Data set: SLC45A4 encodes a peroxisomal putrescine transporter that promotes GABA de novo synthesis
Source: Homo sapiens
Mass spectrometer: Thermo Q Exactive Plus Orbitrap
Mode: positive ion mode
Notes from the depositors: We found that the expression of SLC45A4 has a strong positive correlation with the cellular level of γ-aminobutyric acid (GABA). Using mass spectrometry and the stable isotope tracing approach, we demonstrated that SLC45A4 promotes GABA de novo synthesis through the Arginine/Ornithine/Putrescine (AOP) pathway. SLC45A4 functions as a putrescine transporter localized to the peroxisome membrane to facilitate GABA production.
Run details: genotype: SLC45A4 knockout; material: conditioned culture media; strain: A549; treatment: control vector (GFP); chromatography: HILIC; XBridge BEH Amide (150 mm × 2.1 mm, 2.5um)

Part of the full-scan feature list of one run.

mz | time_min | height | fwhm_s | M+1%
576.911 | 5.43 | 3.9e4 | 7 | -
553.913 | 5.44 | 5.1e4 | 11 | -
579.908 | 5.44 | 4.6e4 | 12 | -
76.076 | 5.44 | 4.6e4 | 33 | -
203.934 | 5.45 | 6.2e4 | 31 | -
218.034 | 5.45 | 5.0e4 | 36 | -
183.160 | 5.45 | 4.8e4 | 23 | -
619.882 | 5.45 | 4.6e4 | 9 | -
167.048 | 5.45 | 1.3e5 | 47 | -
185.021 | 5.45 | 7.6e4 | 33 | -
166.052 | 5.46 | 9.7e4 | 47 | -
93.022 | 5.46 | 4.3e4 | 31 | -
199.039 | 5.47 | 9.8e4 | 47 | -
159.113 | 5.47 | 5.1e4 | 44 | -
289.126 | 5.47 | 3.9e4 | 29 | -
121.040 | 5.47 | 5.5e4 | 40 | -
239.978 | 5.47 | 5.2e4 | 34 | -
182.102 | 5.47 | 4.1e4 | 9 | -
203.995 | 5.47 | 3.8e4 | 25 | -
206.027 | 5.48 | 4.7e4 | 21 | -
201.026 | 5.48 | 3.9e4 | 19 | -
204.994 | 5.49 | 5.6e4 | 61 | -
188.128 | 5.49 | 4.6e4 | 35 | -
178.123 | 5.49 | 1.7e5 | 65 | -
158.012 | 5.49 | 6.7e4 | 36 | -
275.110 | 5.50 | 8.7e4 | 27 | -
160.097 | 5.50 | 4.8e4 | 17 | -
111.017 | 5.50 | 4.6e4 | 27 | -
429.275 | 5.50 | 4.5e4 | 15 | -
210.019 | 5.50 | 4.1e4 | 7 | -
220.044 | 5.50 | 4.8e4 | 21 | -
250.995 | 5.50 | 4.3e4 | 9 | -
250.058 | 5.50 | 4.0e4 | 34 | -
140.068 | 5.53 | 7.5e4 | 39 | -
139.988 | 5.55 | 1.6e5 | 63 | -
204.123 | 5.55 | 1.2e5 | 9 | -
119.086 | 5.55 | 4.2e4 | 12 | -
437.291 | 5.55 | 3.9e4 | 6 | -
252.189 | 5.55 | 3.7e4 | 16 | -
169.986 | 5.56 | 7.2e4 | 9 | -
227.991 | 5.56 | 5.2e4 | 11 | -
205.143 | 5.56 | 4.1e4 | 34 | -
267.144 | 5.56 | 4.1e4 | 34 | -
188.092 | 5.57 | 3.8e4 | 14 | -
148.004 | 5.57 | 4.5e4 | 8 | -
104.071 | 5.58 | 1.4e5 | 8 | -
402.233 | 5.58 | 5.5e4 | 34 | -
183.061 | 5.58 | 5.4e4 | 38 | -
335.181 | 5.58 | 5.3e4 | 75 | -
446.260 | 5.59 | 3.9e4 | 12 | -
326.217 | 5.59 | 3.7e4 | 2 | -
180.978 | 5.59 | 9.4e4 | 23 | -
124.024 | 5.59 | 5.3e4 | 39 | -
162.907 | 5.60 | 2.0e5 | 25 | -
80.948 | 5.61 | 3.9e4 | 21 | -
144.040 | 5.62 | 1.1e5 | 91 | -
253.128 | 5.62 | 5.9e4 | 28 | -
416.249 | 5.62 | 5.5e4 | 39 | -
225.072 | 5.62 | 1.0e5 | 46 | -
459.304 | 5.62 | 4.3e4 | 4 | -
592.390 | 5.62 | 4.2e4 | 10 | -
172.097 | 5.63 | 4.2e4 | 4 | -
163.109 | 5.63 | 7.4e4 | 5 | -
233.099 | 5.63 | 4.0e4 | 6 | -
174.014 | 5.64 | 9.2e4 | 5 | -
420.279 | 5.64 | 8.0e4 | 56 | -
269.044 | 5.64 | 5.5e4 | 6 | -
146.081 | 5.66 | 3.8e4 | 25 | -
119.086 | 5.66 | 4.7e4 | 7 | -
197.968 | 5.67 | 1.5e5 | 4 | -
178.881 | 5.67 | 9.5e4 | 13 | -
123.941 | 5.67 | 5.0e4 | 12 | -
269.979 | 5.67 | 4.6e4 | 3 | -
117.066 | 5.67 | 4.1e4 | 20 | -
619.882 | 5.67 | 4.1e4 | 10 | -
211.970 | 5.67 | 3.8e4 | 2 | -
198.952 | 5.68 | 6.0e4 | 5 | -
216.028 | 5.68 | 3.7e4 | 14 | -
189.988 | 5.68 | 1.0e5 | 5 | -
149.956 | 5.68 | 9.4e4 | 12 | -
118.075 | 5.68 | 5.5e4 | 9 | -
284.990 | 5.68 | 3.7e4 | 3 | -
121.088 | 5.69 | 1.7e5 | 11 | -
267.107 | 5.69 | 1.6e5 | 9 | -
144.927 | 5.69 | 1.4e5 | 13 | -
227.944 | 5.70 | 7.2e4 | 5 | -
205.962 | 5.71 | 1.9e5 | 6 | -
335.106 | 5.71 | 1.4e5 | 14 | -
177.143 | 5.71 | 8.4e4 | 28 | -
243.918 | 5.71 | 7.2e4 | 5 | -
222.113 | 5.71 | 4.0e4 | 5 | -
202.969 | 5.71 | 7.5e4 | 9 | -
296.928 | 5.71 | 5.4e4 | 9 | -
266.109 | 5.71 | 4.9e4 | 7 | -
144.048 | 5.72 | 1.5e5 | 9 | -
278.956 | 5.72 | 6.7e4 | 10 | -
204.220 | 5.72 | 4.2e4 | 10 | -
138.066 | 5.72 | 3.7e4 | 3 | -
119.086 | 5.72 | 4.5e4 | 2 | -
121.102 | 5.73 | 1.8e5 | 13 | -
176.008 | 5.73 | 7.1e4 | 7 | -
278.108 | 5.73 | 5.7e4 | 9 | -
198.149 | 5.73 | 3.8e4 | 3 | -
353.079 | 5.74 | 1.7e5 | 12 | -
122.925 | 5.74 | 1.6e5 | 7 | -
635.856 | 5.74 | 1.6e5 | 8 | -
365.157 | 5.74 | 1.3e5 | 11 | -
138.919 | 5.74 | 8.9e4 | 8 | -
235.077 | 5.74 | 6.9e4 | 11 | -
593.846 | 5.74 | 6.5e4 | 10 | -
409.271 | 5.74 | 5.2e4 | 11 | -
349.126 | 5.74 | 5.0e4 | 11 | -
301.116 | 5.74 | 4.8e4 | 10 | -
405.204 | 5.74 | 3.9e4 | 6 | -
354.264 | 5.74 | 3.8e4 | 12 | -
191.982 | 5.74 | 1.6e5 | 5 | -
312.902 | 5.74 | 6.7e4 | 8 | -
187.037 | 5.74 | 5.5e4 | 9 | -
319.115 | 5.74 | 4.6e4 | 11 | -
289.068 | 5.74 | 4.1e4 | 8 | -
236.915 | 5.75 | 1.1e5 | 6 | -
162.899 | 5.75 | 1.0e5 | 9 | -
153.206 | 5.75 | 6.3e4 | 25 | -
203.886 | 5.75 | 5.4e4 | 7 | -
379.137 | 5.75 | 5.2e4 | 12 | -
117.068 | 5.75 | 4.5e4 | 8 | -
275.089 | 5.75 | 4.0e4 | 9 | -
190.056 | 5.75 | 5.9e4 | 8 | -
220.941 | 5.75 | 5.6e4 | 7 | -
140.936 | 5.75 | 4.0e4 | 3 | -
291.084 | 5.76 | 1.4e5 | 12 | -
305.100 | 5.76 | 1.1e5 | 10 | -
255.063 | 5.76 | 8.5e4 | 12 | -
257.090 | 5.76 | 6.3e4 | 12 | -
258.074 | 5.76 | 5.9e4 | 11 | -
279.102 | 5.76 | 5.6e4 | 9 | -
167.928 | 5.76 | 4.6e4 | 8 | -
276.831 | 5.76 | 4.3e4 | 4 | -
321.131 | 5.76 | 2.1e5 | 12 | -
237.979 | 5.76 | 1.8e5 | 10 | -
315.084 | 5.76 | 1.8e5 | 11 | -
112.896 | 5.76 | 1.5e5 | 10 | -
196.952 | 5.76 | 1.5e5 | 10 | -
294.929 | 5.76 | 1.4e5 | 8 | -
277.084 | 5.76 | 1.0e5 | 9 | -
409.183 | 5.76 | 9.8e4 | 9 | -
191.050 | 5.76 | 6.3e4 | 10 | -
216.868 | 5.76 | 6.0e4 | 7 | -
81.988 | 5.76 | 5.4e4 | 10 | -
232.842 | 5.76 | 4.4e4 | 5 | -
347.183 | 5.76 | 4.3e4 | 7 | -
240.152 | 5.76 | 4.0e4 | 2 | -
377.208 | 5.76 | 3.8e4 | 7 | -
298.814 | 5.76 | 3.8e4 | 4 | -
217.047 | 5.77 | 2.0e5 | 10 | -
202.926 | 5.77 | 1.3e5 | 8 | -
249.073 | 5.77 | 1.0e5 | 15 | -
240.882 | 5.77 | 9.8e4 | 7 | -
289.141 | 5.77 | 9.1e4 | 10 | -
234.082 | 5.77 | 8.9e4 | 9 | -
401.175 | 5.77 | 8.9e4 | 10 | -
122.965 | 5.77 | 5.8e4 | 9 | -
453.210 | 5.77 | 5.6e4 | 10 | -
278.952 | 5.77 | 5.2e4 | 4 | -
293.100 | 5.77 | 5.1e4 | 10 | -
137.944 | 5.78 | 1.2e5 | 6 | -
232.811 | 5.78 | 9.3e4 | 8 | -
75.100 | 5.78 | 6.5e4 | 49 | -
285.953 | 5.78 | 4.8e4 | 10 | -
258.878 | 5.78 | 4.0e4 | 5 | -
177.135 | 5.78 | 1.9e5 | 13 | -
139.915 | 5.78 | 1.6e5 | 10 | -
216.837 | 5.78 | 5.5e4 | 10 | -
135.176 | 5.78 | 4.4e4 | 13 | -
187.912 | 5.78 | 4.1e4 | 7 | -
196.853 | 5.78 | 4.1e4 | 10 | -
114.893 | 5.79 | 5.1e4 | 8 | -
100.087 | 5.79 | 8.4e4 | 37 | -
224.908 | 5.79 | 4.9e4 | 9 | -
244.034 | 5.79 | 4.0e4 | 9 | -
119.085 | 5.79 | 3.8e4 | 3 | -
247.058 | 5.80 | 1.3e5 | 15 | -
300.964 | 5.80 | 5.0e4 | 9 | -
316.995 | 5.80 | 4.5e4 | 6 | -
214.925 | 5.80 | 7.7e4 | 12 | -
205.047 | 5.80 | 5.0e4 | 10 | -
178.001 | 5.81 | 4.2e4 | 6 | -
219.039 | 5.83 | 3.9e4 | 4 | -
193.012 | 5.84 | 8.4e4 | 13 | -
119.086 | 5.84 | 4.5e4 | 4 | -
236.018 | 5.84 | 5.4e4 | 8 | -
242.029 | 5.84 | 5.3e4 | 7 | -
193.996 | 5.84 | 5.2e4 | 9 | -
196.023 | 5.85 | 1.0e5 | 7 | -
221.007 | 5.85 | 8.4e4 | 11 | -
348.157 | 5.85 | 7.8e4 | 12 | -
146.118 | 5.85 | 5.4e4 | 49 | -
252.171 | 5.85 | 1.1e5 | 20 | -
203.032 | 5.85 | 9.4e4 | 6 | -
269.018 | 5.85 | 9.3e4 | 14 | -
240.152 | 5.85 | 4.8e4 | 3 | -
150.179 | 5.86 | 1.3e5 | 27 | -
575.099 | 5.86 | 1.0e5 | 4 | -
126.991 | 5.86 | 7.4e4 | 13 | -
140.057 | 5.86 | 4.3e4 | 3 | -
226.017 | 5.86 | 4.1e4 | 6 | -
375.098 | 5.87 | 5.3e4 | 8 | -
302.101 | 5.87 | 6.2e4 | 19 | -
225.021 | 5.87 | 3.8e4 | 2 | -
553.117 | 5.88 | 1.4e5 | 5 | -
559.124 | 5.88 | 7.8e4 | 8 | -
98.072 | 5.88 | 6.9e4 | 59 | -
206.129 | 5.88 | 6.3e4 | 50 | -
591.072 | 5.88 | 6.2e4 | 3 | -
158.096 | 5.88 | 4.9e4 | 49 | -
180.095 | 5.88 | 4.2e4 | 37 | -
93.022 | 5.88 | 3.9e4 | 7 | -
375.030 | 5.88 | 3.8e4 | 4 | -
238.987 | 5.88 | 1.1e5 | 7 | -
538.881 | 5.88 | 9.6e4 | 12 | -
474.291 | 5.88 | 6.3e4 | 4 | -
141.102 | 5.88 | 4.9e4 | 12 | -
146.081 | 5.88 | 4.6e4 | 18 | -
619.882 | 5.88 | 4.3e4 | 6 | -
113.035 | 5.88 | 4.1e4 | 4 | -
216.028 | 5.88 | 3.7e4 | 11 | -
213.160 | 5.89 | 4.2e4 | 4 | -
183.113 | 5.89 | 4.2e4 | 36 | -
268.175 | 5.89 | 4.2e4 | 4 | -
538.145 | 5.89 | 4.1e4 | 4 | -
112.112 | 5.89 | 1.5e5 | 28 | -
518.160 | 5.89 | 5.4e4 | 4 | -
161.165 | 5.89 | 4.9e4 | 45 | -
192.123 | 5.89 | 4.5e4 | 10 | -
460.275 | 5.89 | 4.4e4 | 4 | -
201.026 | 5.89 | 4.2e4 | 4 | -
242.105 | 5.90 | 1.7e5 | 7 | -
224.128 | 5.90 | 1.2e5 | 50 | -
240.028 | 5.90 | 6.9e4 | 16 | -
99.091 | 5.90 | 5.2e4 | 5 | -
202.144 | 5.90 | 5.0e4 | 9 | -
304.285 | 5.90 | 4.8e4 | 8 | -
380.254 | 5.90 | 3.9e4 | 13 | -
462.117 | 5.91 | 1.9e5 | 5 | -
237.091 | 5.91 | 1.0e5 | 6 | -
284.163 | 5.91 | 9.8e4 | 6 | -
270.148 | 5.91 | 8.6e4 | 7 | -
264.087 | 5.91 | 7.8e4 | 6 | -
100.051 | 5.91 | 7.0e4 | 56 | -
253.128 | 5.91 | 6.0e4 | 14 | -
145.097 | 5.91 | 5.2e4 | 40 | -
313.154 | 5.91 | 5.0e4 | 3 | -
181.015 | 5.91 | 5.0e4 | 4 | -
520.333 | 5.91 | 4.7e4 | 12 | -
209.138 | 5.91 | 4.6e4 | 9 | -
416.285 | 5.91 | 4.1e4 | 5 | -
281.056 | 5.91 | 2.0e5 | 5 | -
318.080 | 5.91 | 2.0e5 | 10 | -
588.959 | 5.91 | 1.7e5 | 10 | -
202.994 | 5.91 | 1.7e5 | 51 | -
265.177 | 5.91 | 1.6e5 | 41 | -
521.169 | 5.91 | 1.5e5 | 5 | -
715.304 | 5.91 | 1.5e5 | 4 | 34
336.052 | 5.91 | 1.2e5 | 7 | -
775.240 | 5.91 | 1.0e5 | 5 | -
206.078 | 5.91 | 1.0e5 | 47 | -
490.270 | 5.91 | 8.6e4 | 8 | -
350.149 | 5.91 | 8.4e4 | 5 | -
759.266 | 5.91 | 7.2e4 | 3 | -
530.116 | 5.91 | 6.8e4 | 4 | -
579.908 | 5.91 | 6.1e4 | 12 | -
562.343 | 5.91 | 5.7e4 | 11 | -
237.144 | 5.91 | 4.8e4 | 8 | -
221.078 | 5.91 | 4.6e4 | 8 | -
227.139 | 5.91 | 4.5e4 | 8 | -
120.056 | 5.91 | 4.4e4 | 41 | -
121.040 | 5.91 | 4.1e4 | 2 | -
465.111 | 5.91 | 4.1e4 | 2 | -
186.113 | 5.91 | 4.1e4 | 3 | -
595.933 | 5.92 | 9.8e4 | 8 | -
392.171 | 5.92 | 9.7e4 | 5 | -
215.223 | 5.92 | 5.9e4 | 24 | -
103.131 | 5.92 | 5.6e4 | 51 | -
169.126 | 5.92 | 5.6e4 | 244 | -
188.128 | 5.92 | 5.2e4 | 16 | -
242.053 | 5.92 | 4.8e4 | 11 | -
348.111 | 5.92 | 7.4e4 | 5 | -
127.123 | 5.92 | 7.0e4 | 50 | -
327.133 | 5.92 | 6.5e4 | 5 | -
267.144 | 5.92 | 4.9e4 | 10 | -
359.056 | 5.92 | 3.8e4 | 5 | -
141.983 | 5.93 | 6.8e4 | 62 | -
518.317 | 5.93 | 6.3e4 | 11 | -
338.048 | 5.93 | 3.9e4 | 4 | -
129.102 | 5.93 | 1.8e5 | 46 | -
295.025 | 5.93 | 1.0e5 | 9 | -
202.001 | 5.93 | 7.0e4 | 50 | -
162.112 | 5.93 | 5.8e4 | 9 | -
185.165 | 5.93 | 4.5e4 | 8 | -
180.095 | 5.93 | 4.1e4 | 5 | -
303.118 | 5.94 | 9.3e4 | 6 | -
234.170 | 5.94 | 7.6e4 | 16 | -
396.166 | 5.94 | 7.5e4 | 7 | -
300.159 | 5.94 | 7.2e4 | 9 | -
402.233 | 5.94 | 6.2e4 | 15 | -
113.035 | 5.94 | 5.8e4 | 8 | -
229.062 | 5.94 | 4.9e4 | 4 | -
226.165 | 5.94 | 4.9e4 | 17 | -
160.097 | 5.94 | 4.9e4 | 8 | -
297.218 | 5.94 | 4.6e4 | 3 | -
123.100 | 5.94 | 3.7e4 | 5 | -
258.065 | 5.95 | 1.5e5 | 2 | -
275.047 | 5.95 | 1.3e5 | 2 | -
382.139 | 5.95 | 1.0e5 | 5 | -
259.072 | 5.95 | 8.5e4 | 3 | -
553.913 | 5.95 | 8.3e4 | 10 | -
573.911 | 5.95 | 7.2e4 | 10 | -
159.970 | 5.95 | 5.5e4 | 48 | -
222.113 | 5.95 | 5.4e4 | 18 | -
202.144 | 5.95 | 4.7e4 | 3 | -
200.237 | 5.95 | 4.6e4 | 10 | -
367.176 | 5.95 | 4.3e4 | 4 | -
137.071 | 5.95 | 3.8e4 | 1 | -
176.997 | 5.95 | 1.4e5 | 47 | -
535.883 | 5.95 | 9.2e4 | 15 | -
124.097 | 5.95 | 4.8e4 | 9 | -
207.159 | 5.95 | 4.5e4 | 2 | -
117.091 | 5.95 | 4.3e4 | 13 | -
198.097 | 5.96 | 1.2e5 | 14 | -
335.181 | 5.96 | 6.2e4 | 16 | -
576.910 | 5.96 | 6.1e4 | 15 | -
178.107 | 5.96 | 5.7e4 | 68 | -
385.090 | 5.96 | 5.7e4 | 7 | -
341.252 | 5.96 | 5.3e4 | 51 | -
134.118 | 5.96 | 5.0e4 | 52 | -
193.012 | 5.96 | 4.8e4 | 5 | -
222.170 | 5.96 | 4.5e4 | 6 | -
117.066 | 5.96 | 4.1e4 | 7 | -
230.248 | 5.96 | 3.8e4 | 3 | -
90.055 | 5.96 | 7.0e4 | 18 | -
272.170 | 5.96 | 4.2e4 | 5 | -
116.046 | 5.97 | 5.0e4 | 8 | -
239.226 | 5.97 | 5.0e4 | 3 | -
240.180 | 5.97 | 4.6e4 | 6 | -
294.003 | 5.97 | 4.4e4 | 6 | -
294.206 | 5.97 | 4.3e4 | 7 | -
96.056 | 5.97 | 4.3e4 | 37 | -
139.050 | 5.97 | 1.6e5 | 62 | -
149.081 | 5.97 | 7.0e4 | 61 | -
441.152 | 5.97 | 5.3e4 | 4 | -
121.040 | 5.97 | 4.7e4 | 6 | -
228.196 | 5.97 | 4.1e4 | 8 | -
101.060 | 5.97 | 3.8e4 | 7 | -
320.065 | 5.98 | 1.2e5 | 8 | -
230.079 | 5.98 | 1.1e5 | 14 | -
339.060 | 5.98 | 6.8e4 | 12 | -
195.114 | 5.98 | 6.7e4 | 19 | -
204.052 | 5.98 | 5.8e4 | 17 | -
459.102 | 5.98 | 5.4e4 | 7 | -
351.212 | 5.98 | 5.0e4 | 12 | -
296.100 | 5.98 | 4.9e4 | 6 | -
182.139 | 5.98 | 4.8e4 | 8 | -
182.081 | 5.98 | 4.4e4 | 4 | -
117.030 | 5.98 | 4.4e4 | 8 | -
391.101 | 5.98 | 4.3e4 | 3 | -
157.050 | 5.98 | 4.3e4 | 6 | -
268.175 | 5.98 | 4.1e4 | 5 | -
155.081 | 5.98 | 4.0e4 | 6 | -
310.222 | 5.98 | 4.0e4 | 6 | -
221.140 | 5.98 | 1.4e5 | 16 | -
209.102 | 5.98 | 1.4e5 | 13 | -
372.223 | 5.98 | 8.3e4 | 19 | -
116.107 | 5.98 | 7.9e4 | 22 | -
200.128 | 5.98 | 5.6e4 | 11 | -
325.197 | 5.98 | 4.9e4 | 7 | -
141.066 | 5.98 | 4.9e4 | 41 | -
174.112 | 5.98 | 4.7e4 | 13 | -
327.141 | 5.98 | 4.7e4 | 4 | -
155.076 | 5.98 | 4.5e4 | 5 | -
205.068 | 5.98 | 4.4e4 | 8 | -
172.097 | 5.98 | 4.2e4 | 4 | -
296.171 | 5.98 | 4.1e4 | 8 | -
120.102 | 5.98 | 4.1e4 | 5 | -
147.162 | 5.98 | 4.1e4 | 2 | -
218.033 | 5.98 | 4.1e4 | 6 | -
457.116 | 5.98 | 3.9e4 | 3 | -
144.040 | 5.99 | 1.5e5 | 9 | -
263.061 | 5.99 | 1.4e5 | 10 | -
102.055 | 5.99 | 1.4e5 | 55 | -
157.170 | 5.99 | 7.3e4 | 49 | -
130.061 | 5.99 | 6.3e4 | 12 | -
113.046 | 5.99 | 5.8e4 | 16 | -
407.075 | 5.99 | 5.7e4 | 4 | -
183.051 | 5.99 | 5.2e4 | 12 | -
345.231 | 5.99 | 5.2e4 | 17 | -
182.102 | 5.99 | 4.9e4 | 11 | -
183.061 | 5.99 | 4.6e4 | 7 | -
146.092 | 5.99 | 3.9e4 | 10 | -
380.254 | 5.99 | 3.7e4 | 4 | -
202.084 | 6.00 | 1.6e5 | 14 | -
